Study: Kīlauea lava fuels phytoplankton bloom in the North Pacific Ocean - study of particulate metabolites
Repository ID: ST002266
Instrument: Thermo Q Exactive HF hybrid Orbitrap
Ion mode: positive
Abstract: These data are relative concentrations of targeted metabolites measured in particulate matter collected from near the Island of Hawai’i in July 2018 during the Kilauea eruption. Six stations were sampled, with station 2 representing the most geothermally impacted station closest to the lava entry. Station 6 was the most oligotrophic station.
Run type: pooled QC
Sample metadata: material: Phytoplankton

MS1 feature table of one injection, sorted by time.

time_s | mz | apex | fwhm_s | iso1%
679 | 126.5423 | 5.5e4 | 9 | -
680 | 452.3949 | 8.6e4 | 5 | 28
680 | 111.0206 | 9.5e5 | 2 | -
681 | 112.0183 | 3.7e5 | 98 | -
681 | 198.0172 | 5.5e4 | 3 | -
681 | 156.9907 | 2.5e5 | 4 | -
681 | 391.3419 | 4.6e4 | 4 | -
681 | 217.9788 | 4.0e4 | 21 | -
682 | 132.0353 | 7.8e4 | 18 | -
682 | 209.9873 | 2.5e5 | 358 | -
682 | 408.3686 | 1.8e5 | 4 | 31
682 | 102.0273 | 6.2e4 | 4 | -
682 | 131.0349 | 4.2e4 | 5 | -
682 | 111.0236 | 4.4e4 | 3 | -
683 | 413.3239 | 4.9e4 | 5 | -
683 | 200.9913 | 4.1e4 | 7 | -
683 | 364.3423 | 8.4e4 | 4 | -
683 | 122.5382 | 4.0e4 | 4 | -
683 | 281.2952 | 3.9e4 | 4 | -
684 | 111.0206 | 8.1e5 | 7 | -
684 | 122.5563 | 4.3e4 | 5 | -
684 | 144.9952 | 4.2e4 | 12 | -
684 | 94.5472 | 2.1e5 | 435 | -
684 | 124.0414 | 1.3e5 | 5 | -
685 | 222.5760 | 5.6e4 | 4 | -
685 | 369.2978 | 5.6e4 | 5 | -
685 | 95.0497 | 9.5e4 | 17 | -
686 | 183.9886 | 5.7e4 | 44 | -
686 | 131.0351 | 5.2e4 | 5 | -
686 | 403.2330 | 4.4e4 | 2 | -
687 | 102.0273 | 6.2e4 | 4 | -
688 | 167.5485 | 5.1e4 | 11 | -
688 | 156.9907 | 2.4e5 | 6 | -
688 | 188.5635 | 1.4e5 | 13 | -
688 | 144.9959 | 4.1e4 | 7 | -
688 | 111.0206 | 8.2e5 | 6 | -
690 | 131.0350 | 4.7e4 | 2 | -
691 | 246.6592 | 1.7e5 | 3 | 35
691 | 331.2844 | 1.1e5 | 3 | -
691 | 102.0918 | 9.4e4 | 17 | -
691 | 415.2369 | 5.7e4 | 3 | -
691 | 218.1572 | 4.5e4 | 13 | -
691 | 313.2738 | 6.4e4 | 3 | -
691 | 226.1459 | 9.2e4 | 4 | -
691 | 327.8772 | 3.9e4 | 53 | -
692 | 102.0275 | 7.7e4 | 5 | -
692 | 122.5384 | 4.5e4 | 5 | -
692 | 103.0323 | 1.6e5 | 126 | -
692 | 102.0420 | 7.5e4 | 16 | -
692 | 122.5571 | 4.9e4 | 10 | -
692 | 144.9949 | 4.6e4 | 4 | -
692 | 110.0283 | 4.1e4 | 6 | -
692 | 466.4106 | 5.0e4 | 5 | -
694 | 222.5760 | 5.6e4 | 7 | -
694 | 198.0172 | 5.0e4 | 8 | -
694 | 214.9832 | 4.8e4 | 21 | -
694 | 111.0206 | 7.2e5 | 1 | -
694 | 129.5358 | 4.2e4 | 11 | -
694 | 124.0414 | 1.4e5 | 15 | -
695 | 141.9836 | 7.4e4 | 9 | -
695 | 102.0917 | 7.2e4 | 4 | -
695 | 156.9907 | 2.1e5 | 2 | -
696 | 112.5199 | 4.5e4 | 2 | -
696 | 122.5573 | 4.1e4 | 12 | -
696 | 217.9788 | 3.8e4 | 80 | -
696 | 99.0141 | 4.1e4 | 12 | -
697 | 131.0350 | 5.4e4 | 2 | -
697 | 90.0089 | 4.2e4 | 6 | -
697 | 156.9907 | 2.2e5 | 2 | -
697 | 102.0431 | 3.9e4 | 4 | -
698 | 111.0206 | 7.4e5 | 4 | -
699 | 324.3262 | 6.4e4 | 4 | -
699 | 111.5379 | 3.9e4 | 4 | -
699 | 111.0206 | 7.4e5 | 2 | -
699 | 156.9907 | 2.1e5 | 2 | -
699 | 311.9049 | 4.7e4 | 107 | -
700 | 111.0206 | 7.4e5 | 2 | -
700 | 130.5218 | 1.4e5 | 348 | -
700 | 131.0351 | 5.3e4 | 4 | -
701 | 90.0088 | 5.1e4 | 1 | -
701 | 122.5364 | 4.0e4 | 31 | -
702 | 124.0413 | 1.1e5 | 9 | -
702 | 111.0206 | 7.4e5 | 3 | -
702 | 303.8839 | 9.2e4 | 4 | -
703 | 256.2636 | 1.6e5 | 4 | 19
703 | 129.0405 | 5.0e4 | 150 | -
703 | 156.9907 | 2.3e5 | 4 | -
703 | 228.9332 | 5.7e4 | 2 | -
703 | 494.8122 | 4.9e4 | 4 | -
703 | 131.0351 | 4.8e4 | 3 | -
703 | 284.2949 | 4.4e4 | 2 | -
704 | 111.0206 | 7.7e5 | 2 | -
704 | 214.9833 | 5.0e4 | 52 | -
705 | 448.2908 | 5.2e4 | 4 | -
705 | 102.0275 | 7.3e4 | 5 | -
705 | 144.9708 | 4.7e4 | 4 | -
705 | 442.2451 | 3.9e4 | 5 | -
706 | 144.9937 | 5.0e4 | 3 | -
706 | 102.0411 | 8.1e4 | 4 | -
706 | 122.5563 | 5.0e4 | 4 | -
706 | 478.2760 | 3.9e4 | 7 | -
706 | 477.2820 | 7.8e4 | 7 | -
706 | 251.0469 | 5.6e4 | 3 | -
707 | 441.2423 | 1.6e5 | 6 | -
707 | 524.4527 | 8.0e4 | 3 | 37
707 | 131.0351 | 5.1e4 | 3 | -
707 | 141.9836 | 7.4e4 | 16 | -
707 | 481.2349 | 6.6e4 | 6 | -
707 | 90.0090 | 4.2e4 | 5 | -
708 | 476.2796 | 3.9e5 | 6 | -
708 | 131.0351 | 5.6e4 | 11 | -
709 | 188.5635 | 1.2e5 | 28 | -
709 | 156.9907 | 2.0e5 | 2 | -
709 | 111.5380 | 5.2e4 | 7 | -
709 | 102.0918 | 9.3e4 | 5 | -
710 | 124.0414 | 1.3e5 | 15 | -
710 | 102.0421 | 7.0e4 | 5 | -
710 | 122.5578 | 3.9e4 | 7 | -
710 | 102.0266 | 6.9e4 | 14 | -
711 | 156.9907 | 2.0e5 | 2 | -
711 | 111.0206 | 7.4e5 | 3 | -
712 | 358.3682 | 5.3e4 | 4 | -
713 | 95.0497 | 8.4e4 | 22 | -
714 | 111.0207 | 6.4e5 | 1 | -
715 | 420.3323 | 7.6e5 | 4 | 24
715 | 171.1380 | 2.8e5 | 3 | 11
715 | 403.3057 | 1.6e5 | 3 | 25
715 | 125.0381 | 1.4e5 | 208 | -
715 | 222.5746 | 5.6e4 | 7 | -
715 | 448.3637 | 4.4e4 | 2 | -
715 | 156.9907 | 2.1e5 | 6 | -
715 | 169.0089 | 6.8e4 | 34 | -
716 | 340.3213 | 6.6e4 | 3 | 36
717 | 222.5767 | 4.9e4 | 6 | -
717 | 111.0206 | 6.9e5 | 9 | -
717 | 282.2793 | 1.7e5 | 4 | 18
717 | 99.0142 | 4.0e4 | 10 | -
719 | 102.0275 | 6.7e4 | 11 | -
719 | 582.4946 | 6.7e4 | 4 | 35
719 | 183.9886 | 5.6e4 | 10 | -
720 | 169.0088 | 4.8e4 | 4 | -
722 | 156.9907 | 2.0e5 | 7 | -
723 | 102.0431 | 4.4e4 | 14 | -
724 | 124.0414 | 1.1e5 | 3 | -
724 | 222.5765 | 5.0e4 | 3 | -
725 | 326.8401 | 9.4e4 | 294 | -
725 | 111.0236 | 4.4e4 | 3 | -
727 | 131.0351 | 5.5e4 | 9 | -
727 | 156.9907 | 1.8e5 | 3 | -
727 | 122.5578 | 4.6e4 | 10 | -
727 | 240.1616 | 1.3e5 | 3 | 30
727 | 341.3052 | 9.8e4 | 3 | 22
727 | 111.5380 | 3.8e4 | 3 | -
728 | 260.6749 | 2.2e5 | 3 | 29
728 | 359.3157 | 1.7e5 | 3 | 29
728 | 443.2684 | 7.3e4 | 3 | 28
728 | 248.1478 | 4.0e4 | 3 | -
728 | 486.2428 | 3.8e4 | 3 | -
728 | 124.0414 | 1.1e5 | 5 | -
728 | 99.0141 | 4.7e4 | 4 | -
729 | 111.0206 | 6.3e5 | 1 | -
729 | 199.9881 | 5.1e5 | 13 | -
729 | 131.0351 | 4.9e4 | 2 | -
730 | 156.9907 | 2.1e5 | 6 | -
730 | 535.8386 | 5.9e4 | 1 | -
730 | 169.0088 | 5.5e4 | 19 | -
730 | 494.8120 | 4.7e4 | 9 | -
730 | 123.0406 | 8.8e5 | 6 | -
730 | 188.5635 | 9.2e4 | 10 | -
730 | 183.9885 | 4.5e4 | 3 | -
731 | 112.0183 | 3.0e5 | 13 | -
731 | 102.0413 | 6.8e4 | 25 | -
731 | 144.9949 | 4.4e4 | 5 | -
731 | 122.5570 | 4.4e4 | 8 | -
732 | 131.0351 | 5.0e4 | 3 | -
732 | 222.5758 | 5.6e4 | 5 | -
732 | 123.0406 | 9.1e5 | 1 | -
734 | 202.0036 | 6.8e4 | 269 | -
734 | 102.0274 | 6.5e4 | 11 | -
734 | 144.9685 | 4.8e4 | 3 | -
734 | 428.3375 | 4.5e4 | 3 | -
734 | 102.0918 | 9.2e4 | 21 | -
736 | 123.0406 | 9.3e5 | 2 | -
736 | 131.0350 | 5.1e4 | 5 | -
737 | 271.2745 | 4.7e5 | 3 | 18
737 | 111.0206 | 6.7e5 | 2 | -
738 | 198.0172 | 4.6e4 | 3 | -
739 | 156.9907 | 2.0e5 | 6 | -
739 | 102.0410 | 7.1e4 | 33 | -
739 | 102.0274 | 7.1e4 | 4 | -
739 | 123.0406 | 9.5e5 | 3 | 13
739 | 111.0206 | 6.7e5 | 4 | -
740 | 222.5771 | 4.5e4 | 3 | -
740 | 188.5634 | 8.2e4 | 3 | -
741 | 123.0406 | 9.4e5 | 3 | -
741 | 156.9906 | 1.9e5 | 1 | -
741 | 494.8120 | 1.3e5 | 1 | -
741 | 303.8839 | 8.1e4 | 2 | -
741 | 183.9886 | 5.0e4 | 17 | -
742 | 102.0426 | 4.9e4 | 27 | -
742 | 188.5635 | 1.1e5 | 3 | -
742 | 131.0351 | 5.3e4 | 5 | -
743 | 111.0206 | 6.7e5 | 2 | -
743 | 214.9863 | 8.7e4 | 130 | -
743 | 102.0275 | 7.4e4 | 10 | -
743 | 156.9907 | 1.9e5 | 5 | -
744 | 123.0406 | 8.7e5 | 5 | -
744 | 284.2949 | 2.2e5 | 3 | 14
744 | 95.0497 | 7.7e4 | 35 | -
745 | 169.0088 | 4.9e4 | 57 | -
745 | 124.0414 | 1.0e5 | 3 | -
745 | 112.0183 | 2.6e5 | 7 | -
745 | 144.9708 | 4.0e4 | 3 | -
746 | 199.0140 | 1.7e5 | 389 | -
746 | 102.0918 | 1.0e5 | 15 | -
746 | 111.0206 | 6.6e5 | 4 | -
746 | 188.5634 | 1.0e5 | 5 | -
746 | 143.5622 | 5.0e4 | 16 | -
747 | 111.0206 | 5.6e5 | 1 | -
747 | 222.5761 | 5.4e4 | 11 | -
748 | 111.0206 | 7.0e5 | 2 | -
749 | 199.9881 | 4.4e5 | 2 | -
750 | 156.9907 | 2.1e5 | 5 | -
750 | 131.0351 | 4.6e4 | 8 | -
751 | 123.0406 | 9.0e5 | 12 | 12
751 | 188.5635 | 9.2e4 | 15 | -
751 | 535.8387 | 7.0e4 | 2 | -
751 | 228.9332 | 5.9e4 | 4 | -
751 | 494.8119 | 5.3e4 | 3 | -
751 | 111.0206 | 8.4e5 | 3 | -
751 | 156.9907 | 2.1e5 | 8 | -
751 | 102.0917 | 9.1e4 | 3 | -
752 | 199.9881 | 4.7e5 | 6 | 6
752 | 211.9844 | 1.7e5 | 342 | -
752 | 91.0296 | 1.2e5 | 189 | -
752 | 99.0141 | 4.0e4 | 4 | -
753 | 124.0414 | 1.0e5 | 14 | -
753 | 310.3105 | 4.1e4 | 3 | -
753 | 102.0274 | 5.5e4 | 4 | -
754 | 102.0917 | 9.0e4 | 2 | -
756 | 111.0206 | 7.1e5 | 4 | -
756 | 535.8388 | 1.3e5 | 2 | -
756 | 494.8122 | 1.2e5 | 2 | -
756 | 228.9333 | 9.0e4 | 2 | -
756 | 303.8840 | 6.9e4 | 3 | -
756 | 144.9941 | 4.6e4 | 5 | -
756 | 122.5566 | 4.3e4 | 15 | -
756 | 183.9886 | 4.0e4 | 9 | -
756 | 228.1959 | 4.5e4 | 4 | -
757 | 143.0605 | 2.6e5 | 321 | -
757 | 111.0206 | 6.3e5 | 1 | -
759 | 112.0183 | 3.8e5 | 39 | -
759 | 156.9907 | 2.5e5 | 9 | -
759 | 535.8386 | 2.2e5 | 2 | -
759 | 303.8838 | 1.5e5 | 2 | -
760 | 111.0206 | 5.9e5 | 2 | -
761 | 123.0406 | 8.4e5 | 21 | -
761 | 111.0206 | 6.0e5 | 2 | -
761 | 103.9559 | 2.2e5 | 122 | -
762 | 297.2789 | 7.5e4 | 3 | -
762 | 323.1854 | 4.6e4 | 3 | -
762 | 674.4630 | 5.6e5 | 3 | 43
762 | 601.3738 | 4.9e4 | 3 | 51
762 | 131.0350 | 4.6e4 | 3 | -
762 | 489.2486 | 4.3e4 | 3 | -
762 | 545.3114 | 1.0e5 | 3 | 31
762 | 657.4366 | 7.2e4 | 3 | 49
763 | 348.1952 | 4.6e4 | 3 | -
763 | 91.0296 | 1.2e5 | 17 | -
763 | 144.9705 | 4.2e4 | 3 | -
763 | 122.5383 | 4.1e4 | 3 | -
764 | 222.5771 | 4.7e4 | 7 | -
764 | 131.0348 | 3.9e4 | 2 | -
764 | 384.3474 | 2.5e5 | 3 | 26
764 | 228.1959 | 1.0e5 | 3 | -
764 | 102.0917 | 8.8e4 | 1 | -
764 | 244.1908 | 4.1e4 | 3 | -
764 | 338.3418 | 2.5e5 | 3 | 21
765 | 122.5565 | 4.0e4 | 11 | -
765 | 124.0424 | 1.1e5 | 3 | -
765 | 131.0350 | 4.9e4 | 3 | -
765 | 144.9936 | 4.6e4 | 9 | -
767 | 111.5379 | 4.0e4 | 4 | -
768 | 111.0206 | 7.0e5 | 5 | -
768 | 199.9881 | 4.7e5 | 5 | 6
768 | 535.8386 | 1.9e5 | 1 | -
768 | 494.8119 | 1.4e5 | 1 | -
768 | 228.9331 | 1.3e5 | 1 | -
768 | 303.8838 | 8.3e4 | 3 | -
768 | 170.4693 | 5.5e4 | 2 | -
769 | 222.5757 | 5.3e4 | 9 | -
769 | 122.5384 | 4.2e4 | 3 | -
769 | 124.0413 | 1.1e5 | 4 | -
769 | 156.9907 | 1.7e5 | 6 | -
769 | 224.9714 | 4.7e4 | 173 | -
770 | 102.0917 | 1.1e5 | 7 | -
772 | 474.3136 | 1.1e5 | 2 | 29
772 | 131.0350 | 5.3e4 | 3 | -
772 | 124.0871 | 3.1e5 | 103 | -
772 | 102.0426 | 3.9e4 | 7 | -
773 | 102.0414 | 6.1e4 | 11 | -
773 | 144.9938 | 4.5e4 | 4 | -
773 | 122.5565 | 3.9e4 | 4 | -
774 | 111.5380 | 4.1e4 | 8 | -
774 | 222.5773 | 5.2e4 | 5 | -
775 | 111.0205 | 6.5e5 | 1 | -
775 | 199.9881 | 4.3e5 | 4 | -
776 | 111.0206 | 6.5e5 | 4 | -
776 | 131.0350 | 4.2e4 | 2 | -
776 | 535.8387 | 1.1e5 | 2 | -
776 | 228.9331 | 6.0e4 | 3 | -
776 | 371.3157 | 5.0e4 | 3 | -
777 | 144.9946 | 5.0e4 | 4 | -
777 | 131.0351 | 5.3e4 | 8 | -
778 | 111.0206 | 5.9e5 | 3 | -
779 | 199.9881 | 4.3e5 | 5 | 5
779 | 111.0206 | 6.7e5 | 4 | -
780 | 124.0413 | 1.0e5 | 12 | -
780 | 303.8840 | 7.8e4 | 3 | -
780 | 102.0275 | 6.1e4 | 17 | -
780 | 122.5385 | 3.9e4 | 10 | -
782 | 199.9881 | 4.1e5 | 2 | -
783 | 199.9881 | 4.3e5 | 5 | -
783 | 123.0406 | 8.1e5 | 3 | -
783 | 102.0413 | 6.0e4 | 8 | -
783 | 144.9934 | 4.5e4 | 2 | -
783 | 122.5563 | 4.1e4 | 15 | -
785 | 131.0351 | 4.3e4 | 2 | -
786 | 338.3418 | 8.6e5 | 3 | 26
786 | 222.5773 | 4.8e4 | 2 | -
787 | 102.0276 | 5.1e4 | 2 | -
787 | 123.0406 | 8.1e5 | 1 | -
787 | 391.2844 | 3.3e5 | 3 | 28
787 | 111.0206 | 7.6e5 | 3 | -
788 | 105.0451 | 1.0e5 | 198 | -
789 | 199.9881 | 4.3e5 | 4 | -
789 | 156.9907 | 2.2e5 | 19 | -
789 | 111.5222 | 8.9e4 | 6 | -
789 | 141.9836 | 7.7e4 | 94 | -
789 | 186.1854 | 5.6e4 | 38 | -
789 | 188.5635 | 1.2e5 | 16 | -
789 | 198.1854 | 5.2e4 | 14 | -
790 | 222.5786 | 4.3e4 | 1 | -
790 | 102.0274 | 6.5e4 | 9 | -
790 | 144.9707 | 5.6e4 | 3 | -
790 | 293.9305 | 5.3e4 | 345 | -
790 | 122.5385 | 4.6e4 | 4 | -
791 | 102.0410 | 5.3e4 | 8 | -
791 | 167.5485 | 4.9e4 | 9 | -
791 | 228.2324 | 4.4e4 | 30 | -
791 | 228.1053 | 4.0e4 | 13 | -
791 | 222.5768 | 5.1e4 | 5 | -
791 | 199.0537 | 4.8e4 | 18 | -
791 | 102.0918 | 1.2e5 | 35 | -
791 | 124.0413 | 8.8e4 | 7 | -
791 | 95.0497 | 8.5e4 | 48 | -
791 | 144.9938 | 4.6e4 | 4 | -
793 | 111.0209 | 5.2e5 | 1 | -
794 | 123.0406 | 7.9e5 | 7 | -
794 | 218.9367 | 4.2e4 | 112 | -
794 | 200.0077 | 7.7e5 | 487 | -
795 | 156.9907 | 1.7e5 | 4 | -
796 | 201.0110 | 6.0e4 | 251 | -
796 | 222.5778 | 5.4e4 | 10 | -
796 | 144.9953 | 4.5e4 | 9 | -
797 | 199.9881 | 4.3e5 | 3 | 6
797 | 131.0351 | 4.8e4 | 5 | -
798 | 102.0418 | 5.0e4 | 16 | -
800 | 199.9881 | 3.9e5 | 2 | -
800 | 216.9397 | 2.2e5 | 354 | -
800 | 214.9833 | 4.4e4 | 59 | -
800 | 215.9800 | 3.5e5 | 56 | 8
800 | 535.8389 | 1.6e5 | 2 | -
800 | 494.8121 | 1.4e5 | 2 | -
800 | 303.8839 | 1.0e5 | 2 | -
800 | 254.9861 | 3.9e4 | 2 | -
801 | 156.9907 | 1.8e5 | 45 | -
801 | 124.0414 | 1.0e5 | 11 | -
802 | 111.0206 | 7.5e5 | 10 | -
802 | 102.0274 | 5.5e4 | 3 | -
802 | 144.9707 | 4.6e4 | 3 | -
802 | 122.5385 | 3.9e4 | 3 | -
803 | 123.0406 | 8.7e5 | 2 | -
806 | 124.0415 | 1.0e5 | 3 | -
806 | 103.9559 | 2.3e5 | 38 | -
807 | 131.0350 | 4.7e4 | 1 | -
807 | 91.0296 | 1.4e5 | 41 | -
807 | 111.0206 | 6.9e5 | 5 | -
807 | 169.0088 | 3.9e4 | 19 | -
808 | 199.9882 | 4.0e5 | 7 | -
808 | 123.0406 | 7.2e5 | 3 | -
808 | 131.0350 | 4.4e4 | 2 | -
809 | 102.0275 | 5.5e4 | 5 | -
809 | 144.9707 | 5.3e4 | 3 | -
809 | 122.5385 | 4.1e4 | 3 | -
809 | 111.0206 | 6.4e5 | 2 | -
809 | 199.9881 | 3.5e5 | 2 | 8
809 | 131.0350 | 4.3e4 | 2 | -
810 | 222.5793 | 4.7e4 | 4 | -
812 | 199.9881 | 3.9e5 | 5 | -
